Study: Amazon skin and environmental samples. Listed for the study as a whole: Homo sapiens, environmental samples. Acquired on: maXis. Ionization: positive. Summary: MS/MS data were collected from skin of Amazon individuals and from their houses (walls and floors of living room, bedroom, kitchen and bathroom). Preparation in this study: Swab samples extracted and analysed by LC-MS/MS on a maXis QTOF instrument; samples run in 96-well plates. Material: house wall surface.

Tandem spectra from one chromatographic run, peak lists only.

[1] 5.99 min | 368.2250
TOP [70-100%]: m/z 327.200; 345.211
MID [10-30%]: m/z 91.055; 171.009; 328.202; 329.195; 346.212; 347.207
LOW [0-10%]: m/z 85.101; 92.060; 97.065; 105.069; 119.082; 125.096; 135.114; 137.130; 151.114; 159.013; 169.159; 177.021; 179.106; 185.031; 199.041; 223.132; 233.153; 253.182; 289.146; 299.286; 307.225; 309.186; 348.677; 349.270; 350.307; 351.268; 363.208; 366.249

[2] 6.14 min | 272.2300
TOP [70-100%]: m/z 272.230
HIGH [30-70%]: m/z 95.086; 109.104; 121.102; 125.131; 137.135; 143.144; 171.133; 207.207; 217.195; 235.206; 253.213
MID [10-30%]: m/z 79.056; 83.083; 96.089; 97.104; 110.105; 111.083; 111.117; 135.118; 148.120; 150.099; 150.131; 151.092; 157.103; 161.080; 161.136; 163.150; 169.121; 175.114; 179.142; 225.217; 235.164; 254.218; 255.230; 259.083

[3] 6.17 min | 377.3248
TOP [70-100%]: m/z 89.060; 195.124; 239.148
HIGH [30-70%]: m/z 85.065; 85.103; 95.085; 99.115; 119.086; 133.085; 155.074; 171.078; 177.110; 213.163; 229.211; 273.262; 293.703; 357.204; 375.233
MID [10-30%]: m/z 93.057; 121.099; 141.128; 176.147; 183.213; 185.189; 191.103; 207.067; 210.115; 223.134; 237.225; 264.183; 315.196; 317.144; 319.222; 331.195; 361.194; 362.271

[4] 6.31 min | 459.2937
TOP [70-100%]: m/z 459.295
LOW [0-10%]: m/z 123.052; 125.129; 129.092; 131.085; 135.122; 143.106; 146.115; 149.133; 164.117; 171.138; 176.189; 182.081; 182.112; 187.146; 201.172; 215.092; 226.101; 240.101; 269.154; 289.176; 299.198; 313.219; 313.245; 317.183; 395.298; 398.363; 401.291; 414.305; 439.326; 442.313; 443.352; 456.352; 457.287; 457.304; 457.328

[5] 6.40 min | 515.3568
TOP [70-100%]: m/z 133.084; 499.322; 515.354
HIGH [30-70%]: m/z 125.096; 143.112; 147.077; 153.088; 163.110; 175.095; 177.112; 213.116; 227.131; 233.229; 245.141; 270.195; 277.221; 313.278; 343.243; 355.200; 357.237; 371.241; 373.225; 403.235; 404.241; 454.165; 457.288; 497.288
MID [10-30%]: m/z 109.063; 159.118; 171.099; 183.119; 279.239; 293.131; 424.355; 498.283; 498.356

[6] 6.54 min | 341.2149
TOP [70-100%]: m/z 341.217
HIGH [30-70%]: m/z 91.054; 151.149; 280.268; 301.141; 321.242; 323.256; 339.288
MID [10-30%]: m/z 83.083; 95.083; 105.068; 123.080; 123.116; 125.096; 147.115; 151.109; 171.015; 171.114; 177.127; 185.029; 187.130; 209.063; 216.137; 217.061; 263.244; 264.245; 277.217; 278.215; 303.271; 305.241; 309.840; 321.279; 322.264; 322.279; 324.280; 325.273

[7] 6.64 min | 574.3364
TOP [70-100%]: m/z 149.023; 279.159
HIGH [30-70%]: m/z 205.086; 301.139
MID [10-30%]: m/z 89.062; 133.083; 147.116; 171.105; 189.132; 206.090; 227.125; 280.164; 397.224; 437.209
LOW [0-10%]: m/z 86.104; 190.128; 235.058; 263.161; 273.216; 282.170; 293.175; 300.198; 307.138; 353.232; 369.221; 371.003; 371.241; 415.240; 415.360; 427.075; 437.714; 447.254; 478.257; 541.344; 572.373; 572.441

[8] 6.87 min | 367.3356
TOP [70-100%]: m/z 367.333
HIGH [30-70%]: m/z 145.101; 159.115
MID [10-30%]: m/z 83.087; 85.101; 95.087; 100.081; 105.072; 111.116; 119.084; 123.119; 130.083; 133.099; 157.101; 173.126; 185.134; 195.175; 201.130; 201.164; 203.094; 207.214; 213.163; 227.130; 231.118; 233.226; 239.181; 241.193; 249.114; 270.247; 279.200; 299.232; 302.203; 312.249; 327.228; 351.340
LOW [0-10%]: m/z 253.739

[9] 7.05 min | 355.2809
TOP [70-100%]: m/z 355.282
MID [10-30%]: m/z 109.101; 353.305
LOW [0-10%]: m/z 95.087; 96.088; 97.067; 104.074; 121.101; 134.109; 135.123; 137.102; 138.145; 162.134; 165.053; 166.132; 177.123; 178.136; 179.117; 182.121; 195.139; 200.126; 223.164; 226.176; 272.212; 275.274; 277.250; 281.103; 282.127; 291.228; 312.252; 320.270; 331.306; 335.295; 337.275; 350.238; 353.360

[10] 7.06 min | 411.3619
TOP [70-100%]: m/z 411.360
MID [10-30%]: m/z 95.084; 97.067; 97.098; 105.074; 109.102; 113.097; 123.119; 139.112; 150.106; 157.063; 171.117; 177.163; 183.100; 189.126; 191.180; 195.178; 199.148; 211.211; 213.059; 213.108; 214.171; 253.144; 271.157; 282.184; 304.273; 312.242; 333.261; 379.286; 383.371; 388.717; 399.399; 409.206; 409.305; 409.337; 409.736

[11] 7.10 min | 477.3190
TOP [70-100%]: m/z 477.317
MID [10-30%]: m/z 109.101; 209.189; 429.337; 475.303; 475.335
LOW [0-10%]: m/z 95.048; 107.084; 108.087; 119.083; 121.066; 127.035; 127.112; 135.087; 135.116; 137.130; 151.006; 177.095; 179.111; 191.179; 195.124; 210.200; 213.163; 267.194; 285.254; 287.160; 347.183; 397.308; 423.378; 425.343; 430.337; 431.357; 441.337; 443.386; 458.319; 459.255

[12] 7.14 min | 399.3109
TOP [70-100%]: m/z 399.308
MID [10-30%]: m/z 197.092; 203.180; 247.166; 299.152; 383.296; 383.352
LOW [0-10%]: m/z 95.085; 97.098; 113.057; 119.093; 125.132; 127.114; 141.083; 144.107; 167.106; 172.128; 175.119; 189.170; 191.181; 199.072; 207.135; 207.214; 217.199; 223.166; 243.114; 257.199; 300.181; 307.165; 339.187; 355.285; 357.160; 363.334; 370.732; 378.264; 380.316

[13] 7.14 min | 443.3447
TOP [70-100%]: m/z 443.340
MID [10-30%]: m/z 111.119; 127.116; 133.100; 161.133; 163.145; 167.142; 171.120; 181.104; 189.164; 192.176; 197.118; 201.085; 205.161; 215.179; 237.149; 238.195; 239.164; 249.262; 268.189; 285.184; 285.219; 383.299; 397.312; 407.331; 409.349; 412.258; 423.364; 424.280; 425.309; 425.338; 426.301; 427.315; 427.359; 428.336; 441.338

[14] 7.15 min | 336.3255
TOP [70-100%]: m/z 336.323
HIGH [30-70%]: m/z 89.056; 109.104; 161.134; 163.148; 318.245; 319.291; 320.297
MID [10-30%]: m/z 91.056; 95.084; 122.057; 123.118; 129.112; 133.081; 135.066; 137.132; 143.085; 149.131; 151.109; 159.083; 165.078; 169.167; 177.164; 181.126; 182.155; 195.123; 223.210; 253.197; 253.254; 254.258; 255.175; 295.156; 301.298; 305.672; 317.238; 319.218

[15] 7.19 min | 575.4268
TOP [70-100%]: m/z 413.377
HIGH [30-70%]: m/z 395.366; 414.379; 573.386
MID [10-30%]: m/z 95.087; 137.134; 163.111; 168.121; 171.086; 193.092; 195.155; 209.119; 213.163; 214.099; 223.137; 233.096; 241.196; 245.139; 253.142; 289.284; 292.233; 309.182; 323.226; 333.155; 353.319; 396.375; 397.350; 397.373; 415.385; 441.302; 477.399; 511.330; 513.301; 572.386; 573.339; 573.428

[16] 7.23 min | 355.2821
TOP [70-100%]: m/z 355.280
HIGH [30-70%]: m/z 100.077
MID [10-30%]: m/z 335.293
LOW [0-10%]: m/z 95.082; 105.066; 121.104; 123.131; 126.145; 131.084; 135.119; 136.089; 163.143; 167.139; 172.008; 187.144; 205.190; 209.145; 223.116; 225.106; 245.228; 263.233; 267.249; 312.178; 313.295; 323.298; 331.310; 332.307; 336.302; 337.213; 337.276; 338.331; 339.235; 349.279; 353.263; 353.300; 353.352

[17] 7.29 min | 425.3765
TOP [70-100%]: m/z 95.086; 121.102; 133.095; 149.016; 161.135; 233.190; 267.181; 273.269; 409.332
HIGH [30-70%]: m/z 105.068; 109.103; 115.968; 139.081; 171.117; 177.172; 179.143; 187.148; 189.125; 191.178; 199.147; 200.992; 203.178; 221.193; 238.149; 245.232; 271.155; 275.237; 297.271; 311.210; 317.246; 367.310; 379.317; 382.315; 405.306; 408.376; 409.313

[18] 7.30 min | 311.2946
TOP [70-100%]: m/z 95.086; 97.100; 121.100; 275.274; 293.281
HIGH [30-70%]: m/z 81.071; 87.083; 99.086; 109.102; 111.081; 123.081; 125.101; 127.116; 129.088; 139.116; 139.144; 149.134; 153.140; 165.089; 177.161; 190.120; 199.172; 213.185; 218.132; 224.162; 227.196; 233.232; 236.150; 251.261; 271.150; 276.201; 289.163; 294.291; 295.266
MID [10-30%]: m/z 151.148; 217.161

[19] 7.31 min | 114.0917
TOP [70-100%]: m/z 114.091
MID [10-30%]: m/z 102.510

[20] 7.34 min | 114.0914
TOP [70-100%]: m/z 114.091
MID [10-30%]: m/z 114.070
LOW [0-10%]: m/z 113.026; 114.172; 114.217; 114.247; 114.442

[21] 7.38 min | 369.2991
TOP [70-100%]: m/z 369.297
HIGH [30-70%]: m/z 97.102; 121.102; 305.285; 351.285; 352.289; 367.302
MID [10-30%]: m/z 81.054; 85.065; 85.101; 99.119; 109.106; 111.083; 123.111; 125.091; 136.129; 140.034; 143.085; 155.143; 165.019; 189.132; 193.155; 219.102; 227.068; 253.185; 259.176; 261.106; 287.284; 308.295; 316.284; 327.233; 328.246; 333.280; 347.157; 349.286; 350.273

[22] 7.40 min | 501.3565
TOP [70-100%]: m/z 501.357
HIGH [30-70%]: m/z 499.369
MID [10-30%]: m/z 85.101; 87.108; 123.043; 137.061; 139.043; 147.118; 179.180; 181.088; 191.177; 275.273; 295.207; 305.175; 305.248; 323.246; 351.303; 382.300; 383.343; 411.331; 473.364; 474.377; 475.371; 483.339; 485.329; 499.323
LOW [0-10%]: m/z 150.028; 189.090; 189.134; 212.142; 213.125; 304.271; 376.125; 459.306; 484.353; 494.346

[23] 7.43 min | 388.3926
TOP [70-100%]: m/z 388.390
MID [10-30%]: m/z 91.051; 95.085; 97.064; 115.075; 117.097; 127.118; 136.080; 160.120; 169.123; 173.136; 195.106; 197.040; 200.964; 215.106; 224.109; 237.126; 239.235; 255.220; 265.082; 272.117; 274.078; 287.138; 296.333; 297.336; 317.211; 325.296; 330.718; 343.312; 347.179; 351.304; 353.309; 358.245; 371.309; 371.731; 386.301

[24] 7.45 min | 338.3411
TOP [70-100%]: m/z 338.339
HIGH [30-70%]: m/z 95.085; 275.271
MID [10-30%]: m/z 85.098; 97.100; 110.105; 122.105; 123.113; 128.106; 135.119; 137.125; 139.144; 147.113; 159.003; 161.135; 165.163; 176.149; 197.102; 198.186; 199.041; 199.111; 213.131; 258.185; 268.257; 278.254; 290.171; 293.128; 303.272; 303.311; 307.148; 311.683; 319.222; 319.303; 321.313; 322.316; 336.194

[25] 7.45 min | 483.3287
TOP [70-100%]: m/z 483.329
MID [10-30%]: m/z 89.059; 177.127; 202.135; 254.100; 313.235; 445.366; 467.342; 481.286; 481.331; 481.407
LOW [0-10%]: m/z 83.053; 98.068; 127.083; 135.114; 155.096; 167.110; 184.078; 192.110; 201.135; 210.144; 225.110; 230.043; 236.205; 238.189; 277.140; 298.355; 345.315; 383.366; 403.394; 418.218; 420.399; 422.342; 425.344; 447.349; 481.433

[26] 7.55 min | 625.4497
TOP [70-100%]: m/z 383.296; 419.330; 437.342; 607.444; 623.437
HIGH [30-70%]: m/z 123.117; 137.133; 157.112; 175.146; 177.164; 189.135; 197.127; 205.162; 215.143; 229.159; 233.141; 237.190; 275.150; 285.214; 293.170; 311.222; 343.179; 389.336; 427.349; 438.345; 439.361; 441.825; 504.368; 511.326; 525.361; 527.372; 572.300; 587.410; 608.447; 622.399; 623.373

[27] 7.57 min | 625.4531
TOP [70-100%]: m/z 625.462
MID [10-30%]: m/z 177.113; 623.448
LOW [0-10%]: m/z 89.056; 95.083; 177.158; 182.122; 197.110; 199.159; 215.141; 216.139; 241.160; 251.148; 253.216; 267.161; 283.203; 283.262; 311.216; 335.252; 351.258; 377.267; 409.359; 411.343; 419.328; 435.328; 437.344; 494.814; 525.351; 545.405; 589.440; 607.451; 609.417; 609.466; 611.467; 622.435; 623.412

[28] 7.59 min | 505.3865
TOP [70-100%]: m/z 425.339
HIGH [30-70%]: m/z 229.124; 243.142; 379.336; 426.341; 443.348; 465.290; 502.369; 503.335; 503.371
MID [10-30%]: m/z 109.100; 150.143; 151.077; 165.137; 183.116; 185.115; 187.144; 193.128; 215.147; 233.165; 239.183; 245.157; 279.234; 307.259; 339.296; 377.174; 380.347; 390.337; 407.335; 449.300; 462.369; 462.490; 463.326; 465.321; 467.305; 496.341

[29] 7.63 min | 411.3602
TOP [70-100%]: m/z 411.360
HIGH [30-70%]: m/z 137.134; 157.098; 177.128; 187.147; 395.368; 409.298; 409.330
MID [10-30%]: m/z 119.087; 121.100; 122.070; 123.117; 136.117; 155.084; 161.131; 171.117; 171.140; 185.085; 185.131; 189.129; 190.128; 193.045; 201.223; 205.125; 209.122; 213.116; 221.228; 227.092; 229.164; 265.163; 273.264; 327.238; 358.189; 373.279; 393.349; 396.371

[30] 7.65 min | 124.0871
TOP [70-100%]: m/z 124.088
LOW [0-10%]: m/z 95.060

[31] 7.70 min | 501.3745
TOP [70-100%]: m/z 501.376
MID [10-30%]: m/z 109.102; 283.265; 499.370
LOW [0-10%]: m/z 107.103; 125.100; 133.090; 137.023; 165.091; 170.117; 176.075; 189.165; 197.082; 205.196; 211.070; 223.158; 232.132; 239.233; 253.103; 255.976; 285.187; 289.261; 311.257; 316.196; 342.300; 358.351; 369.202; 373.731; 409.313; 423.327; 465.428; 466.317; 482.384; 485.327; 486.388; 498.281

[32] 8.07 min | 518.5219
TOP [70-100%]: m/z 518.520
MID [10-30%]: m/z 133.131
LOW [0-10%]: m/z 89.091; 95.122; 102.103; 135.136; 155.153; 171.157; 177.168; 188.168; 194.185; 199.189; 201.247; 210.188; 241.227; 245.222; 289.266; 309.386; 313.378; 377.346; 395.364; 413.444; 421.387; 455.001; 455.515; 457.486; 458.513; 483.538; 499.539; 501.534; 502.529; 507.524; 508.026; 508.526; 516.044; 516.554

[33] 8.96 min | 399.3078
TOP [70-100%]: m/z 399.309
LOW [0-10%]: m/z 98.984; 101.094; 109.104; 121.099; 145.922; 146.836; 157.098; 168.060; 184.113; 189.170; 193.159; 199.080; 211.064; 226.164; 245.189; 264.135; 266.161; 271.229; 284.208; 295.164; 299.164; 311.231; 315.157; 348.915; 351.203; 365.172; 379.216; 380.309; 380.406; 383.370; 396.331; 396.806; 397.289; 397.329

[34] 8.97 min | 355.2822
TOP [70-100%]: m/z 355.282
LOW [0-10%]: m/z 85.100; 109.098; 125.131; 133.086; 137.060; 161.093; 169.085; 184.108; 191.031; 195.109; 236.001; 240.240; 283.173; 293.264; 297.182; 301.171; 303.310; 312.326; 314.177; 317.225; 338.343; 339.342; 351.721; 353.203; 353.269; 353.352

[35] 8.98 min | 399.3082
TOP [70-100%]: m/z 399.306
LOW [0-10%]: m/z 95.091; 101.094; 109.100; 122.057; 123.067; 135.080; 170.998; 173.076; 180.183; 199.072; 203.148; 203.182; 209.154; 217.190; 242.191; 247.104; 253.214; 254.097; 255.134; 260.096; 273.262; 296.299; 299.162; 299.270; 300.160; 315.196; 326.168; 367.257; 381.197; 381.349; 395.255; 397.218; 397.245; 397.298; 397.328

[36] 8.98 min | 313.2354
TOP [70-100%]: m/z 313.235
LOW [0-10%]: m/z 109.104; 153.085; 158.990; 168.142; 169.118; 171.115; 176.160; 190.129; 211.125; 223.063; 246.861; 252.104; 255.147; 256.126; 271.317; 277.210; 283.066; 293.217; 294.218; 296.131; 298.283; 305.075; 311.066; 311.182

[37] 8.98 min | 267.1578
TOP [70-100%]: m/z 267.158
MID [10-30%]: m/z 186.113
LOW [0-10%]: m/z 98.983; 101.059; 111.117; 126.968; 136.036; 137.093; 172.099; 173.100; 181.120; 184.103; 189.127; 194.085; 198.127; 205.117; 206.126; 208.100; 220.098; 225.149; 235.137; 239.150; 248.159; 249.111; 249.144; 249.187; 250.148; 251.122; 251.149; 252.142

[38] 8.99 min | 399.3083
TOP [70-100%]: m/z 399.309
LOW [0-10%]: m/z 101.094; 105.074; 151.160; 163.140; 168.042; 171.117; 172.097; 174.134; 184.143; 189.083; 199.069; 200.077; 204.084; 212.010; 217.193; 219.131; 244.089; 248.243; 258.121; 273.098; 286.260; 292.237; 293.220; 299.162; 300.169; 303.158; 303.321; 341.366; 352.676; 356.202; 357.268; 381.318; 396.438; 397.302; 397.387

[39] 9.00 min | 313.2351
TOP [70-100%]: m/z 313.236
LOW [0-10%]: m/z 98.988; 108.091; 116.970; 153.100; 165.124; 172.068; 173.063; 175.104; 195.122; 197.121; 200.083; 205.100; 209.131; 209.154; 211.171; 215.177; 217.149; 219.184; 228.151; 230.143; 233.151; 237.150; 245.077; 273.184; 275.202; 276.198; 277.151; 279.160; 279.226; 288.038; 295.191; 311.208; 311.256; 311.284

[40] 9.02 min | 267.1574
TOP [70-100%]: m/z 267.156
MID [10-30%]: m/z 172.096; 186.112
LOW [0-10%]: m/z 86.056; 87.042; 96.088; 100.077; 101.059; 109.067; 112.073; 143.116; 145.100; 153.960; 165.165; 167.097; 169.090; 173.101; 187.109; 194.084; 195.139; 196.862; 207.132; 208.094; 209.119; 209.208; 211.107; 211.128; 225.161; 230.113; 231.133; 248.137; 249.147; 251.193
